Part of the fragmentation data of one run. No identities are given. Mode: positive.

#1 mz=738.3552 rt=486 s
151.001 266
203.055 335
213.040 430
239.238 345
267.012 351
313.274 519
355.284 529
399.275 315
409.259 995
431.243 346
435.270 331
441.288 270
449.249 393
487.292 999
488.289 309
509.274 284
529.302 588
551.286 277

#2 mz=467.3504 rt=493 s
466.363 36
467.350 999

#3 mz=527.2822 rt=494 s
97.102 28
133.085 28
171.032 29
184.070 79
215.015 196
239.236 39
257.250 34
313.207 47
313.274 653
314.277 142
315.284 37
331.218 45
353.268 34
439.265 92
440.279 45
485.269 104
486.274 39
527.282 999

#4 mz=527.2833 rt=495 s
171.030 39
184.072 95
215.015 157
289.054 27
313.274 558
314.277 158
315.279 31
331.214 46
353.268 29
409.269 37
410.258 21
439.265 143
440.266 31
485.272 154
486.278 26
524.358 26
527.284 999

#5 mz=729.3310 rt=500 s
169.010 191
184.074 501
215.017 231
267.268 87
341.307 128
347.292 364
348.296 93
433.293 71
437.293 81
459.274 152
463.303 209
477.282 459
478.288 129
515.325 173
537.304 999
538.310 319
641.310 69
729.330 984

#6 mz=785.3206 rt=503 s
151.000 868
184.073 410
239.236 132
257.028 380
313.275 226
355.288 184
409.259 619
410.262 139
431.242 657
432.243 232
449.250 920
450.258 183
491.263 480
492.264 191
551.283 904
552.289 318
603.533 142
785.319 999

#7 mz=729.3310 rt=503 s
151.000 169
169.011 116
184.074 349
215.016 181
341.306 167
347.293 280
437.292 178
459.273 263
463.304 627
464.307 193
477.282 434
478.288 104
515.322 231
516.325 93
519.293 128
537.303 862
538.308 263
729.330 999

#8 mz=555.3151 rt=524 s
85.101 18
95.086 23
97.101 23
109.101 25
171.026 26
215.016 324
216.021 24
267.268 32
285.281 39
289.054 24
339.279 18
341.305 999
342.309 245
343.306 24
409.298 23
435.275 48
437.286 41
555.314 312

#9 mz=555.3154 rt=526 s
95.087 43
97.102 31
109.101 75
171.031 85
215.015 313
265.254 58
309.284 34
339.291 81
341.306 999
342.309 245
343.311 49
381.300 67
407.279 40
435.272 111
436.281 58
437.285 84
453.287 33
555.316 255

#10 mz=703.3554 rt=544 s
129.017 115
161.043 214
184.073 73
203.056 389
257.028 245
267.266 119
289.055 282
299.039 241
317.051 98
331.065 130
341.305 823
342.308 172
427.307 999
428.310 248
437.289 69
441.322 67
469.315 932
470.320 314

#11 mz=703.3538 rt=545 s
95.087 67
129.019 137
161.046 202
203.055 300
213.040 70
257.029 297
289.055 248
299.038 109
317.049 78
331.066 101
341.305 659
342.309 116
383.314 79
427.307 999
428.312 291
437.292 76
469.315 856
470.321 257

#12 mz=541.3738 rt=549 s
111.118 58
121.101 99
139.111 392
167.109 95
185.119 191
203.128 799
204.129 95
235.171 187
253.180 387
254.182 63
271.190 754
272.195 145
333.205 53
339.254 87
437.290 123
455.300 255
456.304 109
541.372 999

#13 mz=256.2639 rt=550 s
70.067 47
83.088 39
84.080 118
98.094 52
154.157 43
238.255 140
239.255 47
256.262 999

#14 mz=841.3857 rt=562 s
151.001 552
184.073 443
257.026 213
369.336 174
375.316 148
411.349 198
465.318 337
466.323 117
487.303 478
505.312 376
506.321 129
547.324 281
607.344 848
608.353 337
655.567 162
661.607 120
782.566 189
841.380 999

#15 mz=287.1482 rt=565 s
115.055 243
131.050 52
135.044 315
136.049 79
143.049 290
144.053 73
159.044 63
171.042 125
173.059 132
201.056 999
202.058 54
287.148 70

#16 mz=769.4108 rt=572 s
133.088 6
184.074 78
627.536 5
749.430 11
769.413 999

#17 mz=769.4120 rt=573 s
184.073 82
383.313 8
749.432 13
769.414 999

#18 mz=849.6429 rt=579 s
423.309 303
424.313 80
425.317 11
449.324 999
450.328 290
451.330 34
661.613 12
662.614 11

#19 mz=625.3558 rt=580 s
331.955 14
351.960 11
393.971 23
413.979 16
415.975 16
455.986 25
475.993 27
477.989 44
540.006 121
541.008 20
558.016 40
622.029 999
623.032 262
625.356 36

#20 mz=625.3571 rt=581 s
331.954 12
393.972 24
413.976 15
415.975 16
455.986 20
475.995 28
477.988 44
540.006 106
541.009 22
558.017 42
622.029 999
623.032 273
625.355 14

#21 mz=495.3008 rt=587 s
104.105 22
184.074 114
363.201 17
495.301 999

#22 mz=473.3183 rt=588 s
249.066 181
250.072 30
305.132 509
306.135 90
361.194 999
362.196 226
363.199 29
417.253 267
418.261 58
473.322 61

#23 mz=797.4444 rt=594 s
133.087 23
147.102 16
184.074 246
305.982 63
465.316 20
605.583 10
640.327 12
777.481 18
797.444 999

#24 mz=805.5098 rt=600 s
146.981 89
184.074 999
465.324 54
603.540 73
617.560 54
625.522 85
749.502 61
805.505 866

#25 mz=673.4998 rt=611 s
184.073 768
185.077 36
186.080 24
335.224 92
671.485 42
673.501 999

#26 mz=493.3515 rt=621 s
86.101 49
155.143 128
183.174 46
184.076 118
271.190 180
293.179 59
299.219 163
300.226 44
321.201 57
327.251 115
349.238 56
355.285 176
383.316 173
384.319 55
405.294 111
493.350 999

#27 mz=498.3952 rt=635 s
173.084 45
184.072 98
186.086 48
188.109 61
201.115 703
202.119 185
216.139 999
217.142 138
233.139 66
234.146 67
482.365 121
483.368 64
495.568 160
496.574 56

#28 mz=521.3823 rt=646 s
71.085 39
99.085 49
123.118 45
127.108 48
155.141 92
184.072 67
299.222 128
300.228 61
321.215 46
327.256 55
349.233 75
355.284 106
356.290 40
383.316 207
384.324 112
405.296 114
406.300 65
521.383 999

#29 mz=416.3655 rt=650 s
122.072 20
123.080 30
135.081 11
138.068 12
149.096 12
150.067 196
151.075 999
152.080 166
153.087 14
163.073 13
164.080 25
165.089 12
177.091 64
191.107 185
192.110 26
205.122 18
416.366 322

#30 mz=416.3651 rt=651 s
122.072 29
123.080 29
135.081 11
149.096 10
150.068 192
151.075 999
152.081 157
153.083 13
163.075 14
164.083 21
165.090 13
177.091 47
191.107 199
192.110 27
205.122 29
416.366 264

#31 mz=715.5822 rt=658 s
411.348 179
433.327 49
437.362 67
439.384 49
466.402 37
551.508 68
577.522 64
599.489 42
713.492 66
715.581 999

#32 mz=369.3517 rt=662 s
95.086 253
105.070 240
107.086 261
109.101 389
119.086 403
121.101 301
123.116 195
133.102 207
135.116 480
147.117 999
149.132 375
159.117 162
161.133 729
175.147 420
201.165 217
203.180 266
215.180 376
369.354 732

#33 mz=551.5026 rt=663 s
123.115 345
551.507 999

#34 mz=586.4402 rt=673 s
155.141 41
299.218 71
300.225 39
327.255 66
342.218 39
355.288 58
362.191 127
411.333 70
418.253 408
419.260 126
474.314 999
475.315 310
476.323 89
530.377 660
531.380 279
558.021 109
586.439 232

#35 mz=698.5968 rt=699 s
271.228 207
293.209 811
319.224 260
321.237 160
381.300 616
383.323 231
397.288 285
409.333 999
410.337 281
411.342 225
419.278 432
437.354 221
575.498 178
591.497 397
613.475 506
614.493 178

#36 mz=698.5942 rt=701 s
265.249 117
271.226 151
293.210 479
319.225 153
321.240 173
381.299 451
382.304 162
383.318 286
397.296 240
409.331 999
410.333 169
411.344 105
419.282 291
575.497 231
576.503 107
591.496 242
592.502 127
613.482 348

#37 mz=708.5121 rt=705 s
439.204 97
440.207 32
495.199 21
495.266 562
496.271 195
497.274 27
551.328 901
552.333 366
553.338 56
607.390 999
608.394 448
609.398 71
610.403 25
663.453 856
664.456 474
665.460 84
705.560 23
708.518 37

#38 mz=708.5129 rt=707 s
383.144 12
409.329 14
439.203 97
440.210 30
495.266 576
496.270 200
497.273 31
551.329 866
552.332 338
553.335 65
607.392 999
608.395 419
609.397 86
610.404 12
663.455 870
664.458 380
665.462 98
708.512 28

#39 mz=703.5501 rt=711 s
291.192 31
293.213 42
319.225 141
321.239 63
383.316 86
384.318 42
409.338 40
445.290 69
447.309 42
448.315 34
495.268 57
551.328 36
607.382 49
613.484 72
615.506 41
663.460 35
701.534 877
703.548 999

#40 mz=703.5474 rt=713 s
293.208 81
319.223 133
320.227 27
321.241 68
383.314 66
409.329 47
445.297 40
447.310 43
551.337 32
591.497 25
607.383 27
613.481 76
614.483 25
615.491 48
663.464 26
701.427 33
701.534 701
703.549 999

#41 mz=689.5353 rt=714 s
321.240 86
335.260 66
397.329 92
563.507 52
601.479 78
629.479 118
686.442 162
686.795 191
687.133 202
687.458 189
687.804 75
689.534 999

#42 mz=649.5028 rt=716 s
155.067 75
183.172 23
211.204 25
299.223 41
327.256 48
355.284 63
393.261 54
394.266 20
421.294 54
422.292 23
449.323 44
495.443 197
496.444 59
517.422 147
518.428 65
545.458 23
647.483 28
649.502 999

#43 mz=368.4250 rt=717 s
324.326 192
325.331 102
368.427 999

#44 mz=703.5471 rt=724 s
99.080 28
293.210 57
321.241 82
383.320 45
384.320 23
405.301 23
411.348 25
447.307 34
448.311 33
475.344 46
510.833 24
531.401 24
549.494 20
559.441 36
587.468 46
588.468 38
701.535 192
703.549 999

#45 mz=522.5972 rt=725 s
381.331 41
522.598 999

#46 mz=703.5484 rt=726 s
293.207 92
321.244 76
383.319 45
384.323 28
409.332 20
411.348 34
412.345 14
447.310 41
475.343 17
533.425 17
551.333 14
559.430 14
587.462 33
588.467 23
589.463 16
615.501 19
701.539 69
703.548 999

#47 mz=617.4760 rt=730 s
393.966 186
413.981 83
455.988 128
475.994 86
477.991 265
540.002 753
558.009 205
615.484 78
617.476 999

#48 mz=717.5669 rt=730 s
259.175 40
335.261 87
383.316 84
461.325 52
629.502 71
715.548 181
717.565 999

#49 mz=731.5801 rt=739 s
319.227 97
321.240 79
322.243 34
323.251 23
409.338 21
410.338 20
411.352 28
447.307 31
473.327 34
605.472 25
613.483 41
615.490 22
641.497 32
642.524 24
643.522 21
729.453 27
729.566 999
731.577 772

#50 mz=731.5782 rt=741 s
137.131 30
293.206 37
319.225 147
320.226 37
321.240 101
322.244 30
323.254 39
409.337 36
410.341 31
411.344 47
427.338 41
447.309 52
449.324 39
473.318 62
613.483 48
641.510 44
729.565 999
731.577 841

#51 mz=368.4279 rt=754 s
324.329 238
325.333 37
368.427 999

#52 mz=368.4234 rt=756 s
324.326 223
368.427 999

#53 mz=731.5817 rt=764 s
321.241 92
475.342 65
597.481 50
729.488 57
729.567 205
731.580 999

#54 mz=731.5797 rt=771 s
321.241 139
322.244 48
411.350 58
447.302 29
475.336 37
615.482 41
729.576 180
731.578 999

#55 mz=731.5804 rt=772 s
321.243 158
322.243 38
411.350 79
412.349 32
437.370 27
439.378 29
440.378 23
475.329 24
477.354 32
587.458 24
615.499 32
643.503 22
729.570 165
731.581 999

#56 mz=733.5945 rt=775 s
99.079 27
184.076 28
293.213 44
295.224 26
321.238 89
323.256 50
411.348 62
412.351 34
439.379 36
475.341 48
477.354 57
593.505 27
617.508 34
730.554 48
730.999 28
731.484 49
731.583 755
733.596 999

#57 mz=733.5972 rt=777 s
293.208 28
295.216 19
321.237 70
323.256 48
411.344 48
433.323 19
437.365 19
439.392 28
475.347 33
476.349 21
477.352 37
478.357 19
615.499 25
617.512 43
618.517 31
730.559 30
731.582 605
733.595 999

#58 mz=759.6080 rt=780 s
184.073 92
293.205 37
319.222 64
321.237 99
691.554 67
703.578 45
757.594 999
759.611 968

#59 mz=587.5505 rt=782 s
587.407 32
587.454 29
587.547 999

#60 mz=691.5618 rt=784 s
80.947 64
463.355 475
464.359 162
465.362 48
633.506 273
634.510 102
635.514 37
689.534 60
691.562 999

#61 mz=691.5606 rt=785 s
80.948 81
463.356 337
464.361 117
465.362 46
633.509 468
634.512 238
635.508 38
691.562 999

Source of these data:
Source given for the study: food metagenome
MS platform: maXis
Sample: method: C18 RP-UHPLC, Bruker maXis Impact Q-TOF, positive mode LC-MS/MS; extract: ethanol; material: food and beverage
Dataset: Global Foodomics dataset 3500
MassIVE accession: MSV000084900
